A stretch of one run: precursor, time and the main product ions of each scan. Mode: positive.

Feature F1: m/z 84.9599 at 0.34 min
(84.9600, 100) / (84.0800, 20) / (85.0290, 4)

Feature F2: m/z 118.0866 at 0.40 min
(118.0879, 100) / (90.9481, 11) / (94.9362, 5) / (100.0746, 3) / (108.9486, 2)

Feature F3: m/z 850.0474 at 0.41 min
(807.9964, 100) / (850.0556, 35) / (245.9377, 22) / (592.4792, 17) / (228.9100, 16) / (809.0111, 15) / (675.9863, 15) / (381.9489, 14) / (440.7603, 13) / (705.6949, 12) / (83.0218, 12) / (231.0699, 12) / (530.9072, 12) / (707.8876, 11)

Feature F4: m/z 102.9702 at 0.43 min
(84.9608, 100) / (84.0824, 8) / (84.9375, 7)

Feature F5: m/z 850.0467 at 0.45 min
(807.9956, 100) / (808.9963, 35) / (850.0375, 26) / (563.8609, 18) / (229.0470, 16) / (810.0131, 16) / (681.8282, 14) / (622.0257, 13) / (695.9967, 12) / (757.9109, 12) / (723.9518, 12) / (194.0025, 11) / (262.8634, 11) / (712.8802, 11)

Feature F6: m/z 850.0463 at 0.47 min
(808.0071, 100) / (850.0532, 32) / (675.9778, 17) / (628.8987, 16) / (261.1039, 16) / (685.8696, 15) / (808.9991, 15) / (472.9495, 14) / (465.2808, 13) / (626.2803, 13) / (319.9228, 12) / (572.8141, 12) / (583.9678, 12) / (602.0292, 10)

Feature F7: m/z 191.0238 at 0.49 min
(84.9597, 100) / (181.0387, 47) / (102.9701, 28) / (147.9615, 22) / (163.0289, 22) / (115.9697, 14) / (125.9910, 14) / (143.9929, 13) / (120.9839, 11) / (164.0312, 11) / (135.1141, 10) / (75.0479, 10) / (164.0088, 9) / (173.0161, 8)

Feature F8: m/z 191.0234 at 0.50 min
(84.9594, 100) / (145.0208, 23) / (181.0377, 18) / (133.9415, 17) / (143.9986, 12) / (163.0312, 11) / (153.9572, 9) / (154.9320, 8) / (162.0075, 8) / (177.9414, 8) / (176.9494, 8) / (147.9585, 8) / (116.0004, 7) / (102.9497, 7)

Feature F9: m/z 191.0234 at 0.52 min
(84.9601, 100) / (163.0266, 28) / (181.0373, 25) / (145.0170, 17) / (143.9993, 15) / (166.9546, 12) / (94.0068, 11) / (162.0057, 11) / (166.9855, 11) / (177.0452, 10) / (125.9839, 9) / (140.9629, 9) / (85.0676, 9) / (147.9891, 9)

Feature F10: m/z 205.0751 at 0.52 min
(84.9597, 100) / (163.0268, 33) / (163.9640, 14) / (102.9711, 13) / (178.9950, 12) / (181.1422, 11) / (181.0336, 10) / (119.0149, 9) / (147.9606, 9) / (186.9664, 8) / (145.1222, 7) / (162.8534, 7) / (109.0631, 7) / (144.9977, 7)

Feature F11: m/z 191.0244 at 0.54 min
(84.9597, 100) / (145.0151, 18) / (163.0283, 16) / (102.9686, 14) / (131.9927, 12) / (146.9979, 12) / (150.9989, 11) / (170.9693, 11) / (97.0707, 11) / (150.0167, 11) / (117.0529, 9) / (120.9798, 9) / (117.0220, 8) / (173.0401, 8)

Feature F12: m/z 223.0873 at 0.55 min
(84.9596, 100) / (181.0374, 22) / (163.0275, 20) / (210.0161, 19) / (164.0592, 17) / (115.9809, 15) / (180.9971, 15) / (207.0319, 15) / (137.9582, 14) / (209.0289, 14) / (136.9318, 12) / (204.9211, 12) / (112.9704, 12) / (149.0162, 11)

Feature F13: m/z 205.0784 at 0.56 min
(84.9608, 100) / (145.0184, 31) / (163.0296, 22) / (125.9864, 19) / (102.9719, 18) / (181.0409, 15) / (181.9518, 14) / (120.9451, 13) / (118.9497, 12) / (100.9928, 12) / (133.9668, 11) / (85.9624, 11) / (151.9746, 11) / (196.0674, 11)

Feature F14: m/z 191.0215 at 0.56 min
(84.9595, 100) / (181.0393, 24) / (163.0298, 22) / (125.9883, 12) / (146.0743, 8) / (175.9881, 7) / (163.9732, 7) / (80.0196, 7) / (97.0700, 7) / (185.0351, 7) / (172.9471, 6) / (137.0551, 6) / (162.0069, 6) / (148.9761, 6)

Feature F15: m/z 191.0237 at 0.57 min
(84.9602, 100) / (165.0070, 20) / (163.0439, 19) / (163.9403, 14) / (149.0135, 13) / (102.9686, 13) / (162.0049, 13) / (155.1062, 12) / (130.9657, 11) / (155.0137, 11) / (172.9897, 11) / (97.0190, 10) / (181.0390, 10) / (167.9749, 10)

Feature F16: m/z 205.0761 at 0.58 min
(84.9599, 100) / (181.0393, 36) / (181.1245, 17) / (102.9705, 15) / (95.0865, 12) / (143.9938, 11) / (180.9878, 10) / (199.0574, 10) / (98.9802, 9) / (130.9414, 9) / (117.0185, 9) / (169.9687, 9) / (178.9774, 8) / (119.0803, 8)

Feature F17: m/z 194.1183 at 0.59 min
(194.1197, 100) / (84.9601, 61) / (166.9858, 26) / (135.0461, 14) / (106.9926, 14) / (88.9523, 13) / (148.9768, 11) / (172.9888, 11) / (149.0081, 11) / (134.9781, 10) / (124.9798, 8) / (107.0846, 8) / (177.9512, 7) / (146.9722, 7)

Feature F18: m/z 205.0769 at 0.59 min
(84.9598, 100) / (181.0397, 27) / (163.0257, 25) / (118.9392, 19) / (145.0151, 15) / (115.0070, 8) / (84.9964, 8) / (150.9383, 7) / (161.9351, 7) / (136.9373, 7) / (138.9609, 7) / (172.9772, 7) / (98.9738, 7) / (109.0695, 7)

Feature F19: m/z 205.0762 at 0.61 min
(84.9603, 100) / (163.0287, 35) / (162.0070, 19) / (181.0376, 17) / (136.9530, 16) / (102.9743, 15) / (125.9871, 14) / (179.0199, 13) / (143.0023, 13) / (138.9913, 13) / (182.0453, 10) / (164.1209, 10) / (169.0816, 9) / (161.9727, 9)

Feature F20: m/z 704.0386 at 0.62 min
(644.0120, 100) / (645.0266, 13) / (687.3156, 9) / (602.0220, 9) / (403.3210, 8) / (448.9293, 8) / (511.9451, 8) / (606.7411, 8) / (546.8160, 7) / (493.8366, 7) / (85.1010, 7) / (592.8182, 6) / (552.8401, 6) / (615.6783, 6)

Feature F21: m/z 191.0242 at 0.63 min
(84.9593, 100) / (102.9712, 37) / (163.0267, 33) / (181.0356, 29) / (125.9842, 16) / (144.9902, 14) / (166.9562, 14) / (145.0221, 13) / (149.9626, 12) / (162.9692, 12) / (143.9923, 12) / (99.0027, 11) / (129.9480, 11) / (88.9504, 11)

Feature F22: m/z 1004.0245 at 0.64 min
(943.9914, 100) / (842.7197, 15) / (614.8411, 15) / (835.9244, 13) / (711.8148, 12) / (746.2440, 12) / (924.7510, 12) / (681.5613, 12) / (944.0652, 10) / (821.6454, 9) / (697.8418, 9) / (329.4027, 8) / (945.0154, 8) / (567.2362, 8)

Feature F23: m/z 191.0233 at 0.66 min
(84.9600, 100) / (163.0288, 24) / (181.0396, 23) / (162.0044, 9) / (102.9734, 9) / (125.9849, 8) / (150.9737, 7) / (99.0001, 7) / (158.0779, 7) / (171.9952, 7) / (145.0113, 6) / (133.9655, 5) / (149.0038, 5) / (163.9839, 5)

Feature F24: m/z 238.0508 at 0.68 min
(84.9591, 100) / (153.0008, 69) / (148.9790, 39) / (131.0044, 36) / (163.0283, 27) / (134.9883, 26) / (125.0017, 22) / (177.0354, 19) / (84.9428, 18) / (145.0204, 17) / (158.0104, 17) / (165.0882, 17) / (216.9665, 17) / (188.9687, 16)

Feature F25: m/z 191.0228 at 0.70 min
(84.9601, 100) / (125.9832, 25) / (163.0246, 24) / (143.9937, 21) / (102.9733, 15) / (181.0470, 15) / (144.9960, 14) / (126.9804, 11) / (100.9918, 11) / (181.0295, 11) / (115.0400, 9) / (154.9446, 9) / (77.0037, 8) / (124.0446, 8)

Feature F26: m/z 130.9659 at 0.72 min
(84.9600, 100) / (89.9445, 9) / (98.9556, 7) / (113.0612, 7) / (102.9703, 7) / (111.9690, 5) / (84.0419, 4) / (112.9918, 4)

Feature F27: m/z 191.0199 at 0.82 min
(84.9607, 100) / (181.0396, 22) / (102.9699, 16) / (150.0234, 16) / (145.0149, 15) / (163.0286, 14) / (88.9535, 14) / (125.9849, 14) / (182.0414, 13) / (191.0206, 12) / (172.1306, 11) / (173.0527, 10) / (77.0087, 9) / (85.9652, 9)

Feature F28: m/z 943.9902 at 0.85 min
(943.9875, 100) / (782.7314, 13) / (651.9396, 13) / (658.3058, 11) / (187.0734, 10) / (243.2200, 10) / (805.6677, 9) / (660.7751, 7) / (834.7344, 7) / (316.8278, 6) / (716.3500, 6)

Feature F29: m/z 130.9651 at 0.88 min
(84.9602, 100) / (77.0542, 21) / (102.9659, 9)

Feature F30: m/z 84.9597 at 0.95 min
(84.9597, 100) / (85.0846, 17) / (85.0448, 7)

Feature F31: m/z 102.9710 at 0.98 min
(84.9600, 100) / (102.9702, 24) / (86.2929, 3)

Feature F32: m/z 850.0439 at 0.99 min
(808.0057, 100) / (808.9910, 30) / (445.0638, 18) / (655.9925, 16) / (236.9328, 15) / (175.9910, 15) / (571.0156, 15) / (520.9735, 14) / (661.2388, 12) / (522.2012, 12) / (173.9909, 11) / (266.9268, 10) / (231.0626, 10) / (408.9040, 10)

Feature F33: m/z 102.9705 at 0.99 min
(84.9599, 100) / (85.0312, 10) / (88.0236, 8) / (85.9638, 6)

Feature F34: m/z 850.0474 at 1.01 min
(807.9968, 100) / (230.0818, 21) / (247.9327, 17) / (227.9251, 15) / (431.9466, 15) / (808.9812, 13) / (812.8246, 12) / (321.2061, 11) / (718.1049, 11) / (231.1120, 11) / (656.9703, 10) / (231.0680, 10) / (676.0120, 10) / (472.9538, 9)

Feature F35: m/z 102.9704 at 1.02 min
(84.9605, 100)

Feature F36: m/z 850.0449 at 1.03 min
(808.0044, 100) / (362.9390, 14) / (850.0425, 12) / (712.7833, 12) / (346.9793, 11) / (650.8273, 11) / (248.9141, 10) / (299.9394, 10) / (602.8293, 9) / (732.2567, 9) / (718.2569, 9) / (522.3735, 9) / (564.9657, 8) / (574.7128, 8)

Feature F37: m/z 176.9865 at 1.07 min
(84.9592, 100) / (158.9998, 31) / (157.9956, 22) / (158.9707, 20) / (130.9641, 18) / (161.0168, 18) / (101.0610, 16) / (138.9652, 16) / (131.0020, 16) / (102.9697, 14) / (131.9981, 14) / (132.9899, 13) / (152.9970, 13) / (133.0058, 13)

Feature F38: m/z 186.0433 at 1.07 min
(84.9602, 100) / (125.9860, 37) / (162.0099, 19) / (120.9809, 14) / (181.0410, 14) / (144.9619, 11) / (139.1173, 10) / (85.9642, 9) / (125.0222, 8) / (149.1337, 8) / (181.0052, 7) / (145.0055, 7) / (98.9523, 6) / (146.9595, 6)

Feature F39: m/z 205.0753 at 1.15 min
(84.9595, 100) / (163.0280, 34) / (181.0360, 32) / (145.0193, 24) / (143.9972, 20) / (161.0155, 18) / (195.0175, 15) / (182.0396, 14) / (195.1497, 13) / (176.9893, 9) / (110.0641, 9) / (183.9813, 8) / (171.0263, 8) / (102.9726, 8)

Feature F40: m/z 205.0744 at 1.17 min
(84.9597, 100) / (181.0368, 56) / (163.0287, 53) / (145.0198, 34) / (163.9404, 29) / (189.9904, 16) / (144.0020, 13) / (146.0250, 13) / (160.9767, 13) / (167.9216, 11) / (137.0332, 10) / (142.9772, 10) / (118.9432, 9) / (131.0008, 9)

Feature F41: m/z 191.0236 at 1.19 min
(84.9589, 100) / (143.9953, 20) / (163.0298, 17) / (145.0167, 8) / (133.0303, 8) / (171.9874, 8) / (88.9489, 7) / (120.9846, 7) / (180.0172, 7) / (147.9520, 7) / (118.9506, 6) / (153.9521, 6) / (114.9607, 6) / (167.0207, 6)

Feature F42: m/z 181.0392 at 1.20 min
(84.9590, 100) / (181.0365, 56) / (163.0226, 26) / (145.9330, 22) / (163.9397, 19) / (154.0741, 14) / (107.9493, 13) / (113.9619, 13) / (105.9348, 12) / (122.0646, 12) / (154.1183, 11) / (119.0879, 11) / (102.9698, 10) / (159.9709, 10)

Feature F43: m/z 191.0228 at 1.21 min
(84.9597, 100) / (181.0410, 20) / (102.9721, 15) / (162.0069, 13) / (125.9866, 13) / (163.0254, 9) / (161.0444, 7) / (143.9986, 7) / (130.9984, 6) / (128.0672, 6) / (120.9857, 6) / (155.1051, 6) / (145.0191, 5) / (143.9701, 5)

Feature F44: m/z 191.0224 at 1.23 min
(84.9599, 100) / (143.9959, 15) / (102.9720, 15) / (181.0396, 10) / (181.0199, 10) / (163.0281, 10) / (125.9856, 7) / (173.0664, 6) / (172.9585, 5) / (104.9986, 5) / (85.9640, 4) / (187.0861, 4) / (128.0035, 4) / (133.0493, 4)

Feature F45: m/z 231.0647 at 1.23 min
(84.9599, 100) / (125.9850, 97) / (163.0276, 63) / (193.0049, 38) / (135.8841, 21) / (143.9470, 21) / (143.9977, 20) / (205.0309, 20) / (82.0647, 19) / (215.1269, 17) / (149.0126, 17) / (113.9868, 16) / (153.0919, 16) / (144.9627, 15)

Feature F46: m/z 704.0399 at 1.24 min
(644.0172, 100) / (645.0164, 18) / (582.0169, 16) / (513.7906, 14) / (244.8270, 12) / (371.0993, 12) / (600.3525, 12) / (543.8197, 12) / (319.9131, 11) / (524.8672, 10) / (539.7957, 9) / (646.0211, 9) / (429.2191, 8) / (332.8511, 7)

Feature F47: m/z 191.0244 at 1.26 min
(84.9602, 100) / (163.0268, 26) / (143.9988, 18) / (181.0371, 16) / (173.0642, 11) / (155.1078, 9) / (146.9963, 8) / (102.9677, 8) / (162.0092, 6) / (148.9746, 6) / (144.9829, 5) / (191.0223, 5) / (85.0656, 4) / (129.9757, 4)

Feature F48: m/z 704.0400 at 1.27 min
(644.0000, 100) / (645.0046, 17) / (482.9260, 15) / (562.2539, 15) / (254.9243, 14) / (297.0551, 13) / (500.3602, 12) / (168.0059, 11) / (602.0193, 11) / (473.0033, 11) / (470.9468, 10) / (673.4474, 10) / (469.1561, 9) / (156.0754, 9)

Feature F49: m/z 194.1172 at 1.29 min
(194.1191, 100) / (148.9768, 53) / (84.9604, 26) / (135.0457, 26) / (176.0505, 15) / (158.0189, 12) / (165.0639, 12) / (102.9730, 11) / (125.0024, 11) / (170.9649, 11) / (180.9637, 11) / (133.0286, 10) / (156.9847, 10) / (168.9898, 10)

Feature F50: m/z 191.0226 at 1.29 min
(84.9595, 100) / (181.0384, 15) / (163.0302, 14) / (102.9710, 14) / (143.9992, 13) / (145.0185, 13) / (163.0571, 7) / (86.9966, 7) / (191.0186, 7) / (157.0075, 7) / (134.0300, 7) / (133.9766, 6) / (162.0083, 6) / (144.1100, 5)

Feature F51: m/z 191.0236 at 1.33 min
(84.9600, 100) / (125.9878, 39) / (181.0369, 36) / (102.9705, 32) / (163.0323, 28) / (145.0110, 26) / (163.0073, 23) / (143.9955, 19) / (144.9930, 18) / (116.9356, 14) / (173.0124, 13) / (111.0124, 11) / (133.0654, 11) / (85.9641, 10)

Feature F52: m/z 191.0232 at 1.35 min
(84.9597, 100) / (143.9993, 44) / (125.9867, 27) / (181.0387, 25) / (173.0631, 16) / (132.9004, 14) / (162.0117, 13) / (146.0076, 10) / (158.9953, 9) / (85.9639, 9) / (107.0177, 9) / (130.9643, 8) / (148.9739, 8) / (149.9369, 8)

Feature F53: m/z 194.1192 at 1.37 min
(84.9591, 100) / (194.1178, 36) / (135.0446, 29) / (88.9531, 21) / (102.9713, 21) / (130.9664, 18) / (134.9845, 18) / (183.0223, 15) / (131.0036, 13) / (133.0665, 13) / (152.9960, 13) / (162.0044, 13) / (178.0204, 13) / (152.1192, 12)

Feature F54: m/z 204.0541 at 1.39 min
(84.9603, 100) / (145.0188, 21) / (161.0117, 15) / (181.0401, 12) / (186.9932, 11) / (179.0265, 10) / (145.9279, 10) / (163.0314, 9) / (131.0036, 8) / (152.9699, 7) / (118.9432, 7) / (128.9543, 7) / (100.9714, 6) / (111.9829, 6)

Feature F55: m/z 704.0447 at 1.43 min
(644.0105, 100) / (645.0324, 25) / (195.1001, 16) / (546.4510, 16) / (319.1612, 15) / (295.1913, 14) / (501.3833, 14) / (620.7465, 13) / (587.3961, 13) / (628.9373, 13) / (646.0331, 12) / (614.2584, 12) / (524.8687, 12) / (617.9537, 12)

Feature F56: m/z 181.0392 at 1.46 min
(84.9602, 100) / (163.0301, 45) / (181.0400, 38) / (145.0175, 30) / (179.0202, 17) / (153.0181, 14) / (164.0357, 12) / (117.9800, 12) / (141.9556, 11) / (153.0385, 11) / (87.9567, 10) / (150.9779, 9) / (159.9710, 9) / (171.0208, 9)

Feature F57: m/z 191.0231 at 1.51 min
(84.9599, 100) / (143.9973, 21) / (162.0059, 19) / (125.9881, 18) / (145.0192, 14) / (102.9685, 14) / (74.9763, 11) / (120.9840, 10) / (157.0161, 9) / (135.9708, 7) / (142.9558, 7) / (147.0830, 7) / (173.9913, 7) / (183.0172, 7)

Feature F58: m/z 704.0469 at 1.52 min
(644.0080, 100) / (516.4326, 12) / (84.9584, 12) / (537.3496, 12) / (570.3325, 11) / (313.9474, 11) / (644.9990, 11) / (593.8751, 10) / (646.0413, 10) / (392.8300, 10) / (551.0032, 9) / (518.9199, 9) / (646.3688, 9) / (602.0067, 9)

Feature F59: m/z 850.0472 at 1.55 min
(807.9963, 100) / (228.9143, 26) / (412.9310, 23) / (227.9247, 22) / (736.3311, 19) / (810.0208, 18) / (245.9423, 17) / (358.9449, 17) / (560.5941, 17) / (732.2582, 16) / (765.9504, 16) / (689.2507, 16) / (415.0365, 15) / (637.6899, 14)

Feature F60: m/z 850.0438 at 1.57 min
(808.0068, 100) / (809.0174, 28) / (245.9356, 25) / (305.9121, 20) / (721.7762, 18) / (645.7339, 17) / (571.7867, 17) / (523.9445, 16) / (319.9329, 13) / (808.1290, 12) / (635.9712, 12) / (318.9214, 11) / (723.9691, 11) / (807.8801, 10)

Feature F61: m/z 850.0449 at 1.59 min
(807.9966, 100) / (720.8934, 16) / (265.0244, 13) / (232.9234, 12) / (567.5096, 12) / (166.9554, 12) / (245.9407, 11) / (633.9280, 11) / (319.9369, 10) / (370.8388, 10) / (715.9277, 10) / (765.9378, 9) / (432.9325, 8) / (809.0060, 8)

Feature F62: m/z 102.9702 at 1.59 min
(84.9598, 100) / (102.9681, 18) / (88.0239, 4)

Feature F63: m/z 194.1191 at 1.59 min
(194.1198, 100) / (84.9592, 48) / (135.0427, 34) / (130.9633, 32) / (102.9694, 31) / (146.0459, 18) / (118.9425, 15) / (153.0016, 15) / (134.9845, 15) / (106.9956, 14) / (183.0335, 13) / (166.9824, 13) / (124.9875, 12) / (100.9902, 10)

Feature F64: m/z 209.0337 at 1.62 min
(84.9609, 100) / (181.0387, 71) / (163.0267, 59) / (145.0201, 29) / (164.9469, 22) / (127.0000, 20) / (102.9656, 19) / (167.0619, 11) / (147.0018, 9) / (152.9536, 9) / (162.9974, 9) / (120.9846, 8) / (166.9874, 8) / (167.0311, 8)

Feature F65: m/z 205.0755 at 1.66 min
(84.9594, 100) / (145.0182, 33) / (181.0398, 23) / (163.0260, 22) / (118.9428, 17) / (105.9366, 13) / (140.0026, 11) / (117.9357, 10) / (135.9481, 10) / (86.9654, 9) / (158.9943, 9) / (103.0156, 9) / (187.0333, 9) / (141.0920, 8)

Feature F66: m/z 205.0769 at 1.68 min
(84.9595, 100) / (163.0261, 50) / (181.0344, 40) / (143.9939, 18) / (102.9685, 15) / (163.0010, 15) / (145.0174, 14) / (145.0663, 8) / (163.0515, 8) / (83.0761, 8) / (117.9346, 7) / (140.9479, 7) / (118.9419, 7) / (125.0023, 7)

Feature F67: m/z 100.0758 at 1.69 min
(100.0756, 100) / (88.0308, 11)

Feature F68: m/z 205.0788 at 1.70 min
(84.9601, 100) / (181.0426, 47) / (163.0273, 20) / (145.0199, 15) / (159.0664, 12) / (163.0028, 11) / (114.9806, 11) / (125.9840, 10) / (136.9505, 10) / (168.9296, 9) / (112.9575, 9) / (173.0429, 9) / (164.9881, 9) / (186.9574, 9)

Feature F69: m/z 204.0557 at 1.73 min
(84.9600, 100) / (181.0385, 67) / (163.0300, 32) / (127.1006, 22) / (111.0471, 16) / (143.9948, 16) / (102.9708, 13) / (162.9923, 13) / (163.1105, 13) / (174.9866, 12) / (179.0593, 12) / (181.0065, 12) / (175.0131, 12) / (140.9881, 12)

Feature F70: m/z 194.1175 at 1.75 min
(135.0434, 100) / (84.9603, 59) / (166.9844, 47) / (86.9670, 37) / (88.9516, 37) / (176.9361, 36) / (152.9954, 32) / (130.9538, 31) / (128.9639, 30) / (129.9923, 29) / (134.9372, 29) / (143.0144, 28) / (165.0090, 26) / (124.9904, 26)

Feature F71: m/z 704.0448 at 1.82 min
(644.0085, 100) / (515.8392, 15) / (445.8141, 14) / (522.0255, 13) / (586.9495, 12) / (434.7823, 11) / (514.2531, 11) / (480.8195, 11) / (502.3751, 11) / (643.0217, 11) / (527.7740, 10) / (647.0422, 10) / (645.0100, 9) / (645.0804, 8)

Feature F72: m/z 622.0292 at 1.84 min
(622.0300, 100) / (540.0066, 11) / (287.9476, 4) / (269.9350, 3) / (477.9845, 3) / (351.9611, 3) / (289.9426, 3) / (558.0185, 3) / (331.9547, 3) / (475.9926, 2) / (229.9225, 2) / (413.9783, 2) / (329.9593, 2) / (267.9408, 2)

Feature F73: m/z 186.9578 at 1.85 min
(84.9604, 100) / (181.9538, 36) / (125.9906, 17) / (163.0264, 14) / (141.0843, 11) / (86.9603, 11) / (145.0184, 11) / (182.0180, 10) / (114.9559, 10) / (126.0590, 9) / (165.0657, 9) / (135.9445, 9) / (163.9641, 9) / (147.0014, 9)

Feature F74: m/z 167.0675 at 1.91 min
(84.9598, 100) / (125.9866, 50) / (162.0077, 21) / (143.9947, 19) / (124.0129, 15) / (144.0369, 14) / (134.0319, 12) / (111.0477, 10) / (157.0633, 9) / (136.9556, 8) / (150.0578, 8) / (167.0675, 8) / (109.0680, 7) / (143.0902, 7)

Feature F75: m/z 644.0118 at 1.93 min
(644.0046, 100) / (478.2470, 12) / (578.4841, 9) / (436.9168, 8) / (516.5280, 8) / (481.4987, 8) / (379.2080, 8) / (523.4723, 8) / (538.4724, 8) / (431.0245, 7) / (511.0994, 7) / (466.8148, 6) / (572.8508, 6) / (594.9628, 6)

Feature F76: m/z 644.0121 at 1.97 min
(644.0120, 100) / (551.2382, 23) / (424.9108, 20) / (479.9579, 18) / (543.6622, 18) / (551.4181, 18) / (156.0647, 17) / (537.2033, 16) / (317.7552, 15) / (642.1180, 15) / (478.4443, 15) / (578.7397, 15) / (178.8930, 14) / (378.9550, 14)

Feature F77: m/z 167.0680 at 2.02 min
(84.9599, 100) / (102.9702, 65) / (143.9980, 57) / (125.9897, 35) / (167.0703, 21) / (149.0208, 16) / (132.0488, 12) / (85.0299, 12) / (162.0041, 12) / (149.9488, 11) / (97.9387, 9) / (142.9608, 9) / (113.9403, 7) / (134.0010, 4)

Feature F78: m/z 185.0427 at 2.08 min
(185.0430, 100) / (84.9605, 76) / (162.0066, 27) / (125.9840, 27) / (143.9961, 26) / (132.9714, 21) / (144.0636, 13) / (181.9444, 11) / (149.0968, 11) / (153.0210, 11) / (162.9605, 10) / (120.9792, 9) / (167.0677, 9) / (119.8972, 9)

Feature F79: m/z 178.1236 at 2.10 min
(178.1230, 100) / (131.0002, 32) / (119.0517, 26) / (166.0809, 19) / (154.0551, 18) / (134.0369, 16) / (146.9647, 14) / (132.0031, 14) / (172.8874, 13) / (78.9982, 12) / (158.9557, 12) / (173.0421, 11) / (128.9468, 10) / (149.0124, 8)

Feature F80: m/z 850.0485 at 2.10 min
(807.9998, 100) / (809.0129, 29) / (512.2213, 24) / (231.0767, 20) / (431.9417, 19) / (515.6850, 19) / (609.9503, 18) / (143.0041, 18) / (402.7765, 18) / (598.3138, 17) / (102.1389, 16) / (227.9286, 16) / (321.9683, 15) / (657.9906, 15)

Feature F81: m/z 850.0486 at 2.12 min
(808.0016, 100) / (850.0364, 42) / (245.9378, 27) / (809.0050, 25) / (675.9954, 21) / (566.2923, 20) / (499.4497, 18) / (734.8440, 18) / (358.8951, 14) / (600.3273, 14) / (236.9697, 14) / (185.9405, 14) / (162.9674, 13) / (226.9557, 12)

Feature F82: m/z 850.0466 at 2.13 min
(807.9960, 100) / (850.0518, 20) / (245.9378, 18) / (808.9858, 17) / (681.9608, 13) / (776.4064, 10) / (289.9424, 10) / (750.8826, 9) / (271.9206, 9) / (617.1379, 9) / (545.8399, 8) / (510.3000, 8) / (458.8685, 8) / (675.9987, 8)

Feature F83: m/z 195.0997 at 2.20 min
(141.9708, 100) / (135.0447, 82) / (152.9684, 72) / (169.1021, 54) / (152.1145, 49) / (170.9941, 48) / (183.0744, 40) / (185.0173, 39) / (111.9577, 37) / (134.0588, 36) / (136.9344, 35) / (148.9694, 32) / (110.1067, 31) / (176.0563, 31)

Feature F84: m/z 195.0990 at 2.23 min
(195.0981, 100) / (135.0419, 82) / (170.9736, 60) / (176.9851, 60) / (123.0490, 56) / (188.9809, 54) / (188.9931, 54) / (124.9969, 53) / (140.0300, 53) / (134.9902, 51) / (187.0278, 51) / (139.0381, 49) / (159.0733, 47) / (152.9994, 40)

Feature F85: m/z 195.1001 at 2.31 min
(195.1003, 100) / (135.0411, 41) / (136.0508, 19) / (161.0273, 16) / (172.9543, 13) / (172.1035, 13) / (139.0723, 12) / (155.0290, 11) / (125.0281, 11) / (146.0692, 10) / (136.9281, 10) / (137.0626, 10) / (147.9541, 9) / (85.9424, 9)

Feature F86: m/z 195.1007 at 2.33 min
(150.0632, 100) / (148.9745, 79) / (135.0467, 62) / (155.0254, 57) / (89.0584, 51) / (132.9019, 48) / (137.0557, 46) / (90.0616, 43) / (166.9870, 43) / (190.9627, 41) / (155.9686, 39) / (168.0447, 39) / (152.9981, 31) / (150.9507, 30)

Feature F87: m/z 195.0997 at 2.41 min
(135.0459, 100) / (195.1035, 42) / (84.9615, 25) / (181.1386, 15) / (170.9618, 14) / (111.0803, 13) / (177.0521, 12) / (141.0891, 12) / (89.0426, 10) / (147.9558, 10) / (135.0216, 10) / (172.9951, 10) / (152.9660, 9) / (98.9787, 7)

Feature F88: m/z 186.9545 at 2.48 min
(84.9587, 100) / (145.9297, 31) / (125.9870, 17) / (181.9552, 16) / (95.0155, 15) / (75.0267, 15) / (102.9690, 14) / (151.0766, 13) / (146.9638, 13) / (153.0910, 13) / (162.0085, 12) / (170.0150, 12) / (90.9356, 12) / (109.0654, 12)

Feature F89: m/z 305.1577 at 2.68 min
(305.1582, 100) / (291.1256, 12) / (163.9759, 10) / (247.0722, 9) / (271.1500, 9) / (179.0016, 8) / (279.0609, 8) / (111.1136, 7) / (164.0060, 7) / (146.9772, 7) / (256.9224, 7) / (147.0789, 7) / (185.0499, 7) / (298.8855, 6)

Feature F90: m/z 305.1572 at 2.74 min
(305.1578, 100) / (191.0667, 17) / (206.0599, 15) / (156.9802, 15) / (247.1425, 14) / (243.1503, 13) / (206.0237, 13) / (263.9893, 12) / (268.9531, 12) / (173.0096, 11) / (177.0885, 11) / (223.1048, 11) / (235.0626, 11) / (129.0207, 11)

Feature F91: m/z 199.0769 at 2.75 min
(199.0787, 100) / (141.9620, 26) / (169.1011, 21) / (143.1129, 17) / (176.9808, 17) / (189.9428, 14) / (131.0016, 14) / (88.9894, 14) / (180.9474, 14) / (88.9612, 13) / (181.0540, 13) / (146.9681, 13) / (95.0479, 13) / (167.0203, 13)

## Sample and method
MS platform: maXis 4G
Study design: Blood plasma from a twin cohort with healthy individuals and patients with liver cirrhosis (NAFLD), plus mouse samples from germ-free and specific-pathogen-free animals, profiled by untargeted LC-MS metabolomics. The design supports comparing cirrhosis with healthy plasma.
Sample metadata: run type: blank
Data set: Nobel twin study blood plasma
